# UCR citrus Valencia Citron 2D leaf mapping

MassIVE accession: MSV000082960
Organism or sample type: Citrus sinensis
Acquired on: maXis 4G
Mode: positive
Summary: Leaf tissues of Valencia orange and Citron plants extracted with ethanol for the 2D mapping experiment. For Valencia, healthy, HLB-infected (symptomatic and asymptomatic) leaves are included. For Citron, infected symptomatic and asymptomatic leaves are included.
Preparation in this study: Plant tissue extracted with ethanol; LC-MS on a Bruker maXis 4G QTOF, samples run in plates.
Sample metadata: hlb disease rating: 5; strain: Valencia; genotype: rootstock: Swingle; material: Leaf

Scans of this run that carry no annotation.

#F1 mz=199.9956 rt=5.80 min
<productMz>137.065 157.998 158.968 163.112 170.022 175.954 175.971 176.978 194.989 199.995</productMz>
<int>25 11 13 12 16 11 9 33 10 100</int>

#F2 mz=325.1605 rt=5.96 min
<productMz>179.019 187.033 189.052 253.129 269.919 281.075 282.047 298.938 303.027 325.160</productMz>
<int>15 15 16 15 19 18 19 14 13 100</int>

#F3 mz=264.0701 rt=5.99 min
<productMz>166.999 171.921 203.028 217.034 226.031 226.161 235.025 241.946 253.067 261.074</productMz>
<int>36 43 85 49 68 36 75 39 100 39</int>

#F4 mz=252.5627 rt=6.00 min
<productMz>182.956 211.005 212.029 215.937 226.030 226.222 232.070 234.016 234.939 235.035</productMz>
<int>19 38 19 21 100 21 19 17 21 34</int>

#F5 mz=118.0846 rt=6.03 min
<productMz>111.992 112.954 118.087</productMz>
<int>3 4 100</int>

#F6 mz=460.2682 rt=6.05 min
<productMz>119.084 120.086 135.078 281.139 398.840 415.210 416.147 416.215 425.665 460.269</productMz>
<int>100 12 41 9 5 50 5 20 4 35</int>

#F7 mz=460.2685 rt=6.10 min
<productMz>119.084 120.089 129.056 135.078 281.140 337.974 413.204 415.213 416.209 460.272</productMz>
<int>93 6 9 53 23 6 7 100 16 49</int>

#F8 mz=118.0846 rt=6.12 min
<productMz>103.031 118.085</productMz>
<int>11 100</int>

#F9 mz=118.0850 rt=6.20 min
<productMz>78.985 118.086</productMz>
<int>5 100</int>

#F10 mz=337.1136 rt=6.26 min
<productMz>119.063 125.016 126.025 216.084 253.245 259.095 308.907 329.195 335.224 337.112</productMz>
<int>4 23 5 4 4 4 9 5 6 100</int>

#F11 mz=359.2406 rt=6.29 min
<productMz>133.063 149.022 232.000 280.948 289.919 291.893 318.866 320.828 348.163 359.240</productMz>
<int>6 7 8 6 8 7 8 8 7 100</int>

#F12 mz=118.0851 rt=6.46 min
<productMz>86.022 118.085</productMz>
<int>4 100</int>

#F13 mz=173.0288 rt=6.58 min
<productMz>106.965 122.017 131.994 149.927 149.987 150.013 157.990 161.034 161.105 171.039</productMz>
<int>9 19 9 11 5 100 10 8 11 10</int>

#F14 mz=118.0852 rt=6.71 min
<productMz>118.084 118.121</productMz>
<int>100 16</int>

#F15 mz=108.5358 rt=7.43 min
<productMz>87.005 88.023 96.011 98.513</productMz>
<int>16 7 13 100</int>

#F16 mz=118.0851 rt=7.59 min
<productMz>113.951 118.084</productMz>
<int>4 100</int>

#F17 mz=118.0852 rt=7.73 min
<productMz>116.971 117.103 118.057 118.085</productMz>
<int>14 5 5 100</int>

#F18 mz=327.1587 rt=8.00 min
<productMz>167.076 230.929 239.074 241.088 259.100 271.099 285.111 292.958 297.110 327.162</productMz>
<int>10 12 20 11 15 32 13 10 15 100</int>

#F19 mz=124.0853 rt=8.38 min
<productMz>84.962 113.960 124.086</productMz>
<int>7 8 100</int>

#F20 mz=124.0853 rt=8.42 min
<productMz>80.051 84.958 102.971 115.965 118.037 124.086</productMz>
<int>7 31 5 6 6 100</int>

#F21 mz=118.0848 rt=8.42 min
<productMz>76.927 104.996 118.086</productMz>
<int>7 7 100</int>

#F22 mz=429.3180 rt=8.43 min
<productMz>175.001 219.748 292.901 329.875 351.862 362.983 375.939 380.876 398.905 429.318</productMz>
<int>15 17 14 14 13 15 19 14 13 100</int>

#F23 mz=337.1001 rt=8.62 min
<productMz>171.983 216.868 286.137 297.898 305.867 316.030 321.895 330.922 335.187 337.103</productMz>
<int>14 12 17 14 13 10 11 18 16 100</int>

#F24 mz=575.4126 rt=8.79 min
<productMz>166.092 318.904 395.835 436.877 486.787 489.830 508.835 510.820 535.283 575.412</productMz>
<int>6 5 5 6 5 6 8 5 6 100</int>

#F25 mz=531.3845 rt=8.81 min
<productMz>192.977 268.842 328.671 409.395 429.352 441.993 486.136 498.598 507.515 531.386</productMz>
<int>3 3 4 3 4 4 3 3 5 100</int>

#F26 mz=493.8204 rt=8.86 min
<productMz>290.696 338.899 357.722 376.893 389.848 451.826 475.535 479.823 484.811 493.821</productMz>
<int>4 2 3 2 3 3 2 4 3 100</int>

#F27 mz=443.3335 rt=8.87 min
<productMz>341.089 356.846 357.134 369.183 373.167 399.847 410.806 418.859 426.845 443.332</productMz>
<int>9 11 11 9 12 8 8 9 10 100</int>

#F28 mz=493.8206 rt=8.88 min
<productMz>243.072 316.688 427.280 432.807 436.797 438.131 444.679 471.311 482.502 493.823</productMz>
<int>6 6 7 6 6 7 7 8 6 100</int>

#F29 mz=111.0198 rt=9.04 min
<productMz>79.001 79.018 87.001 88.954 96.010 97.008 99.011 100.012 105.019 106.011</productMz>
<int>29 46 72 21 82 100 21 62 20 78</int>

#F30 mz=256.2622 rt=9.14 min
<productMz>164.074 191.059 202.021 227.065 229.050 232.914 234.938 251.944 252.942 256.258</productMz>
<int>8 9 11 8 12 8 20 9 22 100</int>

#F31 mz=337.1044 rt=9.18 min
<productMz>85.104 114.087 205.058 229.190 267.907 283.870 294.174 297.893 311.949 337.104</productMz>
<int>14 9 8 11 10 9 10 12 10 100</int>

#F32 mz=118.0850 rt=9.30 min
<productMz>116.968 117.957 117.978 118.085</productMz>
<int>9 10 7 100</int>

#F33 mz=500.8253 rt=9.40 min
<productMz>213.123 278.138 302.690 330.196 374.248 378.745 486.820 487.326 492.321 500.825</productMz>
<int>3 2 3 2 2 2 2 2 2 100</int>

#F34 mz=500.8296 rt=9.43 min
<productMz>180.096 274.158 285.176 317.715 373.798 402.336 415.334 479.101 479.335 500.828</productMz>
<int>6 5 6 6 7 7 7 6 6 100</int>

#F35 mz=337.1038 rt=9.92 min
<productMz>162.036 248.946 274.828 291.004 292.851 302.889 308.903 309.926 325.109 337.102</productMz>
<int>17 15 15 19 15 16 21 16 15 100</int>

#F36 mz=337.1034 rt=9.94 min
<productMz>123.117 170.018 300.955 301.149 312.882 314.886 327.920 329.886 335.326 337.105</productMz>
<int>13 17 16 14 15 16 13 20 13 100</int>

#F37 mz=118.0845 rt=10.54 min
<productMz>76.931 94.941 118.086</productMz>
<int>12 4 100</int>

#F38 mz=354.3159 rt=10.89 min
<productMz>75.024 161.132 183.153 243.098 297.877 330.970 331.302 349.312 351.847 354.312</productMz>
<int>15 14 11 15 13 14 100 12 11 75</int>

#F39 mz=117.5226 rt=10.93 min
<productMz>74.938 76.932 93.954 96.958 112.951</productMz>
<int>42 100 50 64 58</int>

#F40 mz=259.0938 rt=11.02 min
<productMz>161.057 190.077 201.056 205.048 216.914 229.046 235.926 241.090 249.988 259.096</productMz>
<int>9 9 10 18 15 28 11 10 12 100</int>

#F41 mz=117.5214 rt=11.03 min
<productMz>76.932</productMz>
<int>100</int>

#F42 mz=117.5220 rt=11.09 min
<productMz>76.931 106.016</productMz>
<int>100 76</int>

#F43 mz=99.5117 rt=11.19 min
<productMz>74.934 88.002 92.944 97.008 98.008</productMz>
<int>24 32 23 100 26</int>

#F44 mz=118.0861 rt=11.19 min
<productMz>101.948 107.018 118.084</productMz>
<int>11 5 100</int>

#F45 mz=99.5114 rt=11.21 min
<productMz>96.009 97.014</productMz>
<int>54 100</int>

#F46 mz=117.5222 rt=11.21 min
<productMz>104.941</productMz>
<int>100</int>

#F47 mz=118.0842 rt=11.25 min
<productMz>76.934 94.945 118.085</productMz>
<int>7 5 100</int>

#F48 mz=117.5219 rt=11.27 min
<productMz>74.931 77.942 89.025 112.953</productMz>
<int>92 48 100 92</int>

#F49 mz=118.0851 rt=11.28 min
<productMz>113.023 118.085</productMz>
<int>7 100</int>

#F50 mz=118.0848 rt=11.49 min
<productMz>116.968 117.070 117.959 118.083</productMz>
<int>33 8 10 100</int>

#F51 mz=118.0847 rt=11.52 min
<productMz>75.057 76.930 94.944 118.086</productMz>
<int>5 7 5 100</int>

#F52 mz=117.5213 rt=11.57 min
<productMz>94.943 104.929</productMz>
<int>100 61</int>

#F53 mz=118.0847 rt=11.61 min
<productMz>76.931 100.956 118.085</productMz>
<int>7 3 100</int>

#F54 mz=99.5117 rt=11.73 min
<productMz>88.003 89.001 97.009</productMz>
<int>68 46 100</int>

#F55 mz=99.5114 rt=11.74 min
<productMz>88.004 97.010 97.027</productMz>
<int>85 100 14</int>

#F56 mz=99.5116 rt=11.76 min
<productMz>79.018 88.003 89.003 97.010</productMz>
<int>44 90 41 100</int>

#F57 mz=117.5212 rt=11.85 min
<productMz>76.930 104.941</productMz>
<int>100 82</int>

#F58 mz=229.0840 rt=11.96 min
<productMz>90.976 119.056 119.969 121.969 142.990 145.954 175.037 200.116 210.104 229.082</productMz>
<int>19 10 9 9 9 11 12 13 8 100</int>

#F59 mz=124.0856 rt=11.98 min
<productMz>84.943 115.961 124.085</productMz>
<int>1 2 100</int>

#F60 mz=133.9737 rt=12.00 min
<productMz>88.078 92.949 101.009 105.044 115.964 123.951 133.973</productMz>
<int>15 16 33 15 12 17 100</int>
